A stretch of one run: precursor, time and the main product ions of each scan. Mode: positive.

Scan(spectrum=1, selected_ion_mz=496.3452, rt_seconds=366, ions=[(86.0968, 3), (104.1080, 19), (125.0010, 5), (184.0763, 62), (185.0790, 4), (313.2774, 3), (478.3323, 4), (496.3460, 100)])

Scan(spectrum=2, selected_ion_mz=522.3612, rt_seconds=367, ions=[(104.1080, 6), (184.0758, 100), (185.0786, 6), (519.3273, 5), (520.3442, 13), (522.3597, 30)])

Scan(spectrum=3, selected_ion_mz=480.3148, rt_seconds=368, ions=[(123.1175, 5), (216.0683, 4), (308.3038, 7), (313.2780, 4), (337.2808, 6), (339.2935, 100), (340.2983, 19), (419.2602, 10), (462.2998, 15), (463.3102, 6), (478.3174, 7), (480.3148, 62)])

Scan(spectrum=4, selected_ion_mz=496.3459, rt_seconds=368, ions=[(86.0971, 2), (104.1080, 20), (125.0013, 5), (184.0760, 51), (185.0784, 3), (313.2778, 2), (478.3348, 4), (496.3461, 100)])

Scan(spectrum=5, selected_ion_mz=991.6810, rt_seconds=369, ions=[(104.1079, 21), (184.0768, 77), (185.0749, 5), (258.1176, 4), (313.2768, 9), (459.2471, 4), (478.3354, 8), (496.3448, 100), (497.3513, 22), (498.3525, 6), (510.3629, 6), (518.3230, 18), (519.3286, 5), (991.6850, 69)])

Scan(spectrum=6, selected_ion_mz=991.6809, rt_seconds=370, ions=[(104.1100, 16), (184.0759, 66), (185.0811, 4), (313.2840, 5), (459.2570, 10), (478.3329, 9), (496.3452, 100), (497.3490, 27), (498.3535, 4), (518.3303, 26), (519.3321, 5), (991.6851, 55)])

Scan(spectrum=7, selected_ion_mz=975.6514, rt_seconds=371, ions=[(104.1069, 13), (184.0784, 65), (185.0759, 7), (214.1132, 4), (459.2126, 5), (459.2549, 18), (478.3367, 7), (479.3351, 5), (496.3470, 100), (497.3488, 35), (498.3486, 7), (518.3272, 30), (519.3294, 10), (520.3504, 5), (522.3690, 6), (528.3160, 4), (661.2328, 5)])

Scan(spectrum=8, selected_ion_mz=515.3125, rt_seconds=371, ions=[(86.0948, 9), (104.1079, 71), (125.0009, 5), (146.9847, 12), (162.9495, 5), (184.0758, 12), (191.1210, 4), (313.2772, 22), (314.2809, 6), (415.2271, 4), (459.2538, 100), (460.2637, 14), (478.3374, 7)])

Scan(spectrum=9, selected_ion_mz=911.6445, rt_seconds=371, ions=[(104.1077, 21), (110.0201, 6), (175.1343, 12), (184.0799, 7), (193.1412, 6), (283.2943, 6), (339.1859, 7), (340.1069, 7), (371.1645, 10), (371.9405, 7), (459.2506, 6), (482.2712, 6), (482.7470, 7), (496.3426, 7), (518.3258, 13), (519.3306, 6), (570.2795, 6), (595.2942, 6), (644.0334, 7), (671.1793, 6), (842.5641, 6), (911.6453, 100)])

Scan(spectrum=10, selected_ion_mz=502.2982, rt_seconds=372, ions=[(104.1117, 6), (184.0772, 6), (186.0788, 9), (195.0089, 7), (288.2024, 5), (339.2661, 4), (339.2934, 12), (340.2739, 4), (441.2572, 6), (442.2512, 4), (457.2363, 6), (459.2506, 55), (460.2579, 8), (475.2169, 4), (481.3529, 5), (482.3392, 4), (496.3404, 4), (499.3488, 19), (500.2611, 5), (500.2883, 5), (500.3661, 10), (502.2966, 100)])

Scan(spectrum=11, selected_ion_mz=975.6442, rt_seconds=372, ions=[(104.1074, 7), (184.0767, 37), (459.2536, 11), (478.3294, 4), (496.3467, 100), (497.3461, 24), (518.3276, 12), (519.3269, 6)])

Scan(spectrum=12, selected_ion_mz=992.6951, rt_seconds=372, ions=[(104.1080, 14), (184.0757, 61), (185.0833, 6), (186.9194, 4), (195.0429, 5), (459.2541, 7), (460.2539, 7), (478.3313, 12), (496.3452, 100), (497.3090, 8), (497.3499, 30), (515.2483, 4), (518.3191, 14), (519.3333, 10)])

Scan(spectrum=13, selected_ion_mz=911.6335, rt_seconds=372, ions=[(104.1082, 18), (177.1052, 6), (180.9584, 5), (313.2808, 8), (339.2934, 5), (360.1262, 5), (419.2660, 7), (437.2274, 7), (459.2067, 5), (459.2524, 6), (496.3480, 7), (497.3510, 9), (502.8070, 8), (518.3395, 7), (519.3328, 11), (520.3378, 7), (630.2353, 8), (787.5228, 6), (905.2700, 5), (907.6853, 9), (908.9843, 8), (911.6382, 100)])

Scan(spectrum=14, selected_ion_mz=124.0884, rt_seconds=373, ions=[(83.0606, 9), (92.0355, 3), (108.0485, 4), (124.0884, 100)])

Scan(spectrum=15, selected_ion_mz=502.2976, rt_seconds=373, ions=[(104.1086, 8), (105.1096, 6), (124.9970, 6), (164.9387, 6), (186.0806, 8), (195.0046, 6), (270.0033, 9), (314.2853, 9), (339.2796, 6), (340.2987, 7), (415.2173, 7), (441.2224, 8), (449.2026, 7), (457.2350, 8), (458.2318, 9), (459.2109, 6), (459.2506, 23), (460.2573, 12), (464.9839, 6), (499.3359, 17), (500.3481, 8), (502.2965, 100)])

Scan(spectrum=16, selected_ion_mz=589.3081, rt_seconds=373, ions=[(180.0771, 6), (180.1024, 58), (198.1425, 6), (275.0799, 11), (276.0801, 8), (297.0237, 9), (297.1293, 14), (299.1442, 100), (300.1449, 14), (301.1540, 45), (303.1794, 25), (313.2798, 28), (343.1708, 41), (344.1728, 13), (464.2124, 19), (466.2485, 10), (508.2775, 6), (518.3120, 13), (519.3534, 8), (534.2891, 9), (587.3562, 7), (589.3152, 31)])

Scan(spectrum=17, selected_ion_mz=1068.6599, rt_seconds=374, ions=[(104.1052, 8), (184.0782, 29), (185.0797, 6), (211.1300, 6), (313.2775, 7), (459.2538, 20), (495.5217, 5), (496.3499, 100), (497.3406, 16), (518.3232, 4), (519.3301, 5), (595.2988, 4), (611.3608, 5), (798.4460, 4), (980.2919, 5)])

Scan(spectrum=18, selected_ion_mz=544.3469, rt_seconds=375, ions=[(104.1085, 43), (127.0415, 7), (146.9897, 9), (162.1132, 6), (284.1068, 7), (297.1600, 8), (323.2808, 7), (339.2471, 6), (339.2923, 11), (340.3032, 19), (378.4139, 6), (442.2542, 6), (477.0745, 7), (481.3326, 7), (485.2669, 60), (486.2775, 17), (526.2877, 7), (526.8289, 7), (541.3646, 9), (542.2911, 7), (542.3217, 8), (544.3497, 100)])

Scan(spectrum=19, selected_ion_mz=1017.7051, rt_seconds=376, ions=[(104.1112, 19), (146.9803, 7), (184.0756, 100), (239.0345, 7), (258.1156, 8), (317.0076, 9), (441.2949, 8), (459.2552, 22), (496.3387, 35), (497.3427, 12), (498.3627, 13), (504.3593, 15), (518.2729, 7), (518.3141, 12), (522.3651, 86), (523.3814, 22), (544.3445, 18), (546.2707, 7), (804.9025, 7), (1013.6464, 9), (1014.6434, 11), (1017.7023, 48)])

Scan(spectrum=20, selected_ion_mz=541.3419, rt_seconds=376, ions=[(86.0943, 16), (104.1074, 77), (146.9840, 27), (162.1111, 4), (165.0793, 6), (178.9962, 5), (184.0735, 8), (226.0416, 5), (314.2910, 7), (333.6505, 7), (339.2939, 11), (340.2967, 6), (351.1234, 6), (365.2247, 8), (416.3765, 5), (418.1801, 5), (435.2854, 5), (484.2029, 4), (485.2736, 100), (486.2761, 28), (538.3305, 5), (541.3486, 27)])

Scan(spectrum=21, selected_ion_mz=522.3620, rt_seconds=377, ions=[(104.1081, 19), (125.0014, 5), (184.0762, 56), (185.0802, 3), (504.3516, 4), (522.3620, 100)])

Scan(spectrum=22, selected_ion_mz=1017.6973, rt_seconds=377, ions=[(104.1051, 12), (184.0767, 100), (195.0806, 10), (338.6630, 9), (340.3002, 9), (373.0549, 9), (459.2436, 10), (485.2739, 16), (496.2967, 17), (496.3441, 72), (497.2890, 10), (497.3379, 16), (518.3275, 13), (519.3586, 11), (522.3638, 82), (523.3703, 21), (524.3593, 10), (544.3365, 12), (803.4151, 10), (1014.6686, 14), (1015.6473, 10), (1017.6963, 43)])

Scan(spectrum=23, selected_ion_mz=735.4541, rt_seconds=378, ions=[(124.9986, 6), (140.0741, 5), (184.0763, 22), (331.6703, 6), (378.0979, 6), (394.3672, 6), (423.1818, 7), (437.2155, 6), (485.2617, 7), (495.7586, 7), (544.3408, 15), (574.3403, 9), (583.1564, 6), (618.2526, 6), (631.4011, 7), (636.4005, 6), (689.4494, 21), (690.4708, 10), (717.3403, 6), (732.4966, 10), (732.5532, 12), (735.4593, 100)])

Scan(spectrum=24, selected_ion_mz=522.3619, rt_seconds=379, ions=[(86.0970, 3), (104.1080, 20), (125.0015, 5), (184.0761, 60), (185.0790, 3), (504.3536, 4), (522.3618, 100)])

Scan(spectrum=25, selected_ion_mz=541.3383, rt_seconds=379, ions=[(86.0996, 4), (104.1077, 37), (146.9837, 18), (339.2934, 14), (485.2690, 100), (486.2750, 10), (541.3356, 16)])

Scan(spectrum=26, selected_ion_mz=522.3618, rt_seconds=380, ions=[(104.1081, 20), (125.0017, 5), (184.0761, 53), (185.0791, 3), (504.3497, 4), (522.3617, 100)])

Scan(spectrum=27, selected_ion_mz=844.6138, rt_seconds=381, ions=[(104.1076, 15), (146.9842, 6), (339.2935, 6), (485.2703, 41), (486.2711, 12), (544.3439, 100), (545.3456, 25), (546.3523, 6)])

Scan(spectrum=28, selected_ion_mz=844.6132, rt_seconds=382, ions=[(104.1082, 16), (146.9850, 6), (339.2935, 8), (441.2510, 4), (485.2711, 54), (486.2706, 11), (544.3435, 100), (545.3495, 37), (546.3502, 5)])

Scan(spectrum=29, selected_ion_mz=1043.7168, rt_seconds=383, ions=[(104.1080, 13), (184.0764, 76), (459.2521, 4), (485.2729, 9), (504.3622, 5), (505.3570, 5), (518.3303, 5), (522.2932, 6), (522.3622, 100), (523.3636, 26), (544.3445, 10), (1043.7073, 52)])

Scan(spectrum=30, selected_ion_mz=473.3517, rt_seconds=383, ions=[(85.0185, 7), (93.0656, 6), (134.9934, 5), (233.1805, 7), (236.2419, 6), (251.0540, 9), (251.1927, 5), (271.1589, 5), (285.2314, 5), (314.2794, 6), (323.6853, 7), (331.6829, 6), (335.2510, 5), (341.1817, 11), (370.1467, 5), (397.7283, 8), (413.2598, 5), (427.1962, 6), (433.2362, 17), (470.3390, 7), (471.3097, 6), (473.3485, 100)])

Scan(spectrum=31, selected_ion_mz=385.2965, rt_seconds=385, ions=[(80.9470, 10), (95.0892, 8), (101.0569, 7), (111.1160, 4), (124.1032, 6), (140.0725, 8), (168.0390, 8), (190.9762, 8), (195.1493, 5), (199.1442, 7), (216.9967, 8), (252.9814, 6), (287.0800, 6), (323.1896, 5), (326.9362, 4), (350.3307, 6), (367.3458, 5), (368.3902, 6), (383.1453, 7), (383.1917, 7), (383.2474, 5), (385.2985, 100)])

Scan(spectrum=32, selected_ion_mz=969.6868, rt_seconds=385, ions=[(104.1094, 8), (173.1312, 8), (185.0920, 7), (286.9375, 7), (313.2776, 7), (365.2792, 8), (387.0638, 10), (459.2680, 7), (485.2675, 26), (508.2383, 9), (522.3718, 21), (529.1547, 10), (545.3475, 8), (596.2906, 8), (624.1904, 11), (765.0916, 10), (822.1444, 7), (836.0020, 8), (842.1376, 8), (922.8776, 7), (960.8966, 10), (969.6813, 100)])

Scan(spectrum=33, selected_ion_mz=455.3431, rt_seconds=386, ions=[(81.0729, 9), (86.1044, 8), (114.0821, 6), (140.0679, 13), (155.0140, 6), (198.0543, 8), (204.9221, 6), (216.0664, 8), (239.2504, 11), (257.2515, 7), (282.2760, 17), (283.2831, 7), (313.2751, 100), (314.2816, 14), (315.2803, 13), (393.2662, 10), (409.2156, 10), (421.2611, 9), (436.1709, 9), (436.2852, 21), (451.9587, 7), (455.3439, 45)])

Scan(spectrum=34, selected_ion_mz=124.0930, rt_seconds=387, ions=[(83.0682, 100), (90.9525, 85)])

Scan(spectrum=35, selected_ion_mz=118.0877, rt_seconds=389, ions=[(118.0665, 10), (118.0871, 100), (118.1219, 9)])

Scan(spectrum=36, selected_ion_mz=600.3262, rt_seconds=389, ions=[(98.9814, 6), (99.1189, 5), (104.1093, 5), (109.1013, 4), (155.0112, 15), (233.9152, 5), (265.2490, 5), (313.2884, 6), (335.0772, 7), (337.1367, 5), (337.2727, 9), (339.2933, 100), (340.2921, 21), (341.6988, 4), (485.2661, 7), (485.3062, 5), (544.3373, 12), (563.3154, 7), (581.3208, 20), (582.3216, 5), (597.2954, 8)])

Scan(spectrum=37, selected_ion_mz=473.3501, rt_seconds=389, ions=[(132.9878, 6), (202.1201, 11), (206.9731, 6), (236.1125, 9), (305.2079, 4), (313.2813, 6), (314.2821, 4), (318.1120, 7), (329.7931, 6), (357.2344, 5), (426.3983, 8), (429.2152, 6), (433.2466, 16), (453.3919, 5), (470.3761, 4), (471.3943, 5), (473.3527, 100)])

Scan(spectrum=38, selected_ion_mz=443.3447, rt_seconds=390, ions=[(85.0255, 13), (90.9785, 8), (104.1052, 14), (127.0344, 5), (182.0819, 7), (192.9465, 6), (239.0579, 8), (288.1407, 10), (298.8823, 7), (337.2408, 6), (340.2705, 8), (340.3228, 8), (340.6804, 7), (345.1646, 8), (359.7340, 7), (377.2723, 7), (415.3610, 8), (423.2649, 9), (423.2932, 5), (427.3311, 5), (441.3280, 6), (443.3404, 100)])

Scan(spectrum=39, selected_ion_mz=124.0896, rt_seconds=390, ions=[(83.0610, 3), (107.0624, 3), (108.0469, 2), (118.9626, 2), (124.0883, 100)])

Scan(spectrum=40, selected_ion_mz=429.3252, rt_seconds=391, ions=[(86.0941, 7), (97.1027, 5), (154.9430, 8), (165.0910, 5), (169.0697, 16), (184.0731, 6), (213.9558, 10), (226.9574, 17), (264.1565, 8), (271.9019, 6), (331.2225, 6), (343.2376, 8), (349.0087, 5), (352.0291, 7), (396.1668, 6), (407.0665, 9), (427.2307, 8), (427.2747, 8), (427.3214, 15), (427.3680, 10), (429.3235, 100)])

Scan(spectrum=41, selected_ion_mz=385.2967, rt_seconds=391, ions=[(75.0437, 6), (107.0887, 7), (112.9867, 6), (123.0789, 5), (125.1340, 5), (161.1357, 6), (207.0759, 8), (214.9463, 5), (231.9291, 8), (237.1397, 6), (245.0452, 5), (253.1253, 5), (258.0383, 5), (286.0587, 6), (296.2967, 5), (341.3435, 5), (344.0645, 5), (370.3380, 5), (373.2217, 6), (373.7979, 8), (383.1476, 5), (385.2977, 100)])

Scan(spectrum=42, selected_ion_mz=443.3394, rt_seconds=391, ions=[(116.9203, 4), (123.0062, 5), (123.1173, 6), (151.0687, 7), (165.0945, 28), (167.1105, 6), (169.0408, 4), (187.1497, 4), (217.0783, 4), (242.0342, 6), (254.1503, 4), (264.1841, 5), (277.1535, 6), (300.2722, 5), (309.9904, 4), (323.9670, 5), (332.9527, 5), (349.3257, 4), (379.1826, 5), (390.6640, 5), (426.7928, 5), (443.3413, 100)])

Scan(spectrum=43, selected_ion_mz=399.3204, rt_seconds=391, ions=[(85.0305, 82), (105.0549, 77), (112.0476, 69), (122.0602, 69), (124.0884, 59), (149.0629, 59), (151.0147, 56), (159.0110, 82), (186.0888, 64), (191.9680, 54), (193.0874, 74), (195.1231, 100), (269.1810, 59), (292.9060, 44), (296.1358, 67), (310.3298, 56), (333.0300, 46), (339.2453, 62), (341.3343, 87), (343.1148, 62), (359.0565, 44), (397.1960, 46)])

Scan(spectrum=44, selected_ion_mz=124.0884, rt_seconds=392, ions=[(79.0536, 2), (80.0510, 3), (83.0601, 4), (116.9748, 2), (124.0893, 100)])

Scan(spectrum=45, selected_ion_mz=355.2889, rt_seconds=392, ions=[(81.0696, 7), (117.0736, 8), (124.0955, 7), (147.0402, 7), (148.0901, 6), (189.1146, 9), (201.1692, 7), (204.0728, 6), (231.1261, 7), (279.1546, 8), (331.3090, 26), (332.3062, 6), (336.9968, 11), (351.1156, 5), (351.2211, 8), (355.2862, 100)])

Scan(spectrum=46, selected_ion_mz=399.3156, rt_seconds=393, ions=[(107.0898, 5), (114.0908, 3), (121.1002, 4), (151.9741, 3), (163.0220, 6), (171.0289, 5), (179.1093, 5), (191.1938, 4), (209.0822, 4), (213.0448, 5), (228.0316, 6), (249.2602, 4), (251.0208, 6), (289.0568, 3), (297.3031, 3), (331.2981, 3), (339.2525, 4), (354.1497, 3), (357.2381, 3), (368.7435, 4), (379.3237, 3), (399.3137, 100)])

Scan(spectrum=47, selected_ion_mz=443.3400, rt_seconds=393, ions=[(108.0911, 4), (149.1338, 5), (157.0832, 4), (165.0985, 20), (209.0646, 4), (263.1056, 4), (300.9154, 5), (314.2855, 4), (324.3331, 4), (333.1845, 4), (336.2845, 3), (337.1769, 3), (341.0102, 8), (355.2211, 4), (392.9265, 3), (398.2756, 4), (423.0519, 3), (427.3273, 5), (440.6935, 4), (441.3240, 4), (443.3395, 100)])

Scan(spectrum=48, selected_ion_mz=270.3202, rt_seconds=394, ions=[(85.0961, 9), (124.0859, 6), (140.1427, 9), (141.1659, 8), (149.1089, 9), (164.9327, 6), (189.1347, 6), (192.0289, 7), (209.0854, 7), (209.1343, 5), (213.1029, 6), (230.1491, 14), (254.0560, 5), (270.3206, 100)])

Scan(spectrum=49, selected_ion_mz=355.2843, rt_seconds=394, ions=[(82.9469, 6), (90.9765, 8), (107.0841, 6), (117.9108, 5), (147.0847, 6), (167.0557, 6), (181.1160, 9), (184.0748, 6), (191.1021, 6), (193.2039, 6), (197.1160, 9), (238.9697, 9), (253.2541, 6), (266.2789, 6), (290.2175, 6), (313.2979, 11), (331.3109, 20), (332.3085, 6), (349.3157, 7), (353.2749, 11), (353.4250, 7), (355.2893, 100)])

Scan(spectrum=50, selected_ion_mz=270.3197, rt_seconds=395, ions=[(85.0964, 7), (113.1375, 7), (135.0818, 5), (159.1171, 7), (185.0822, 7), (230.1456, 17), (251.2403, 5), (254.1334, 5), (270.3199, 100)])

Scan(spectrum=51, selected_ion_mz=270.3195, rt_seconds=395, ions=[(113.9966, 4), (119.0414, 5), (125.0326, 6), (125.0612, 7), (135.0036, 4), (153.0378, 4), (183.1498, 8), (184.2237, 9), (193.1645, 4), (202.0145, 6), (205.0130, 4), (211.0945, 6), (228.1153, 6), (229.8819, 4), (230.1406, 5), (245.9615, 6), (266.9079, 5), (270.3226, 100)])

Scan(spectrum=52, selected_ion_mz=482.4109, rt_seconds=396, ions=[(82.9458, 9), (83.0838, 10), (158.9742, 10), (173.0217, 19), (282.2600, 11), (283.1794, 21), (308.2958, 29), (309.2905, 9), (310.3140, 12), (334.2639, 15), (337.0982, 11), (338.1094, 10), (339.2943, 70), (340.2962, 53), (341.2836, 13), (342.3175, 11), (447.2409, 10), (462.3136, 26), (465.3894, 62), (466.3877, 14), (480.3168, 100), (482.4060, 11)])

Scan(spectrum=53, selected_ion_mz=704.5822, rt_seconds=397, ions=[(124.9932, 6), (165.9748, 5), (184.0769, 100), (185.0426, 4), (185.0800, 8), (340.9629, 6), (463.2310, 7), (475.3364, 4), (558.2568, 4), (583.1549, 5), (645.0244, 4), (702.5171, 5), (704.5827, 11)])

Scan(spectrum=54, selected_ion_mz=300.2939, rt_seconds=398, ions=[(80.9496, 6), (83.0871, 8), (85.0915, 8), (101.0593, 5), (107.0455, 10), (121.0502, 8), (123.1179, 7), (126.0333, 11), (151.1152, 6), (162.9563, 8), (174.1050, 7), (177.2079, 6), (180.0499, 9), (190.1036, 6), (213.0663, 7), (282.2660, 7), (282.8960, 10), (283.1911, 8), (283.2675, 12), (285.1680, 7), (298.3505, 12), (300.2956, 100)])

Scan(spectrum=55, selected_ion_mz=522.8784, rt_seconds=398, ions=[(86.0986, 7), (104.1081, 40), (125.0001, 9), (184.0768, 100), (185.0807, 6), (258.1149, 6), (339.2964, 5), (504.3501, 8)])

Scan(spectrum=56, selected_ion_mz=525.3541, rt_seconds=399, ions=[(85.0979, 4), (86.0967, 5), (88.0393, 5), (104.1091, 33), (117.0946, 4), (125.0027, 11), (184.0762, 100), (185.0789, 6), (199.0352, 5), (341.3108, 9), (504.3438, 6), (522.3648, 100), (523.3060, 5), (523.3655, 43), (525.3531, 33)])

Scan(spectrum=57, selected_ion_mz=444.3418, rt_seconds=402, ions=[(155.0187, 7), (156.0859, 8), (172.9568, 7), (193.9885, 10), (229.1475, 13), (232.0600, 8), (302.1418, 7), (314.0695, 7), (315.0111, 7), (323.0298, 8), (339.0344, 11), (400.2596, 8), (408.2097, 8), (416.1270, 14), (427.3626, 13), (433.8063, 11), (441.3350, 7), (444.3460, 100)])

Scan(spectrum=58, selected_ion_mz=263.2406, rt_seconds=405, ions=[(79.0504, 8), (81.0697, 12), (95.0882, 8), (97.1027, 8), (113.1045, 9), (137.1173, 7), (139.1134, 7), (148.0867, 7), (153.1315, 6), (165.1165, 7), (175.1455, 9), (179.1819, 9), (194.0575, 10), (207.1788, 9), (212.9924, 5), (245.2290, 17), (246.1147, 12), (246.2337, 8), (263.2411, 100)])

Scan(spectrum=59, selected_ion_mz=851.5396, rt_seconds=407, ions=[(87.0454, 7), (145.0902, 10), (184.0600, 7), (264.1388, 7), (313.0423, 13), (317.1924, 7), (324.9688, 9), (327.0019, 8), (339.0237, 8), (377.2632, 7), (399.2400, 9), (443.8795, 7), (526.3185, 11), (554.1473, 12), (581.3032, 9), (724.5064, 9), (747.4735, 14), (806.5536, 9), (824.8118, 10), (848.5817, 10), (848.6553, 7), (851.5438, 100)])

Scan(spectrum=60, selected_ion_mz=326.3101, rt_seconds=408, ions=[(82.9473, 5), (88.0402, 5), (107.9574, 6), (111.0716, 6), (121.1090, 9), (125.1040, 9), (173.9908, 6), (187.1044, 11), (263.0863, 6), (265.0385, 8), (266.2668, 10), (269.0827, 5), (269.3105, 8), (280.2433, 6), (289.2359, 5), (303.1904, 5), (306.1383, 6), (307.2626, 5), (308.2978, 6), (309.2837, 14), (315.1155, 6), (326.3122, 100)])

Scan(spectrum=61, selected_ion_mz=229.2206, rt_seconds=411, ions=[(83.0858, 8), (85.1014, 19), (86.0281, 9), (87.0413, 10), (87.0811, 6), (89.0589, 8), (103.0763, 19), (104.0797, 6), (109.1007, 8), (119.0769, 8), (131.0585, 7), (135.1170, 7), (146.0401, 10), (150.1279, 10), (159.1366, 8), (163.1409, 7), (173.0310, 8), (179.0195, 6), (185.1047, 13), (194.1677, 8), (205.1767, 6), (229.2191, 100)])

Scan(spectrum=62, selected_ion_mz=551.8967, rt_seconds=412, ions=[(81.0313, 16), (114.1320, 23), (117.0915, 100), (136.0094, 25), (155.0112, 28), (175.1372, 34), (225.0275, 22), (239.2603, 28), (244.1737, 18), (302.9726, 16), (309.0379, 14), (323.2015, 21), (370.3412, 14), (426.2331, 18), (435.2738, 16), (448.2897, 16), (461.1963, 34), (475.2415, 16), (481.2317, 14), (482.2757, 14), (503.9807, 15), (516.2391, 20)])

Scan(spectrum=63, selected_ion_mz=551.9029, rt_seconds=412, ions=[(77.0552, 42), (81.0334, 50), (95.0880, 50), (117.0901, 100), (155.0100, 69), (160.1441, 43), (175.1396, 49), (186.0787, 54), (186.1276, 100), (233.1754, 51), (239.2440, 51), (244.1691, 46), (273.1949, 72), (349.2608, 51), (355.2003, 56), (463.1448, 61), (505.3430, 43), (507.4043, 42), (530.3707, 42), (549.3323, 44), (549.3896, 51), (551.8958, 69)])

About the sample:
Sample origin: Homo sapiens
Instrument: impact
Preparation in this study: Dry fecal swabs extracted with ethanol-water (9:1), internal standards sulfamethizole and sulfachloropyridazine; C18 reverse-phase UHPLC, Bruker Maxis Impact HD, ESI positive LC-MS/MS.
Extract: ethanol-water (9:1)
Time: day 18
Method: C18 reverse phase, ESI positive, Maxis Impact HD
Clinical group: healthy
Material: feces
Project: Malawi Legume Study
MassIVE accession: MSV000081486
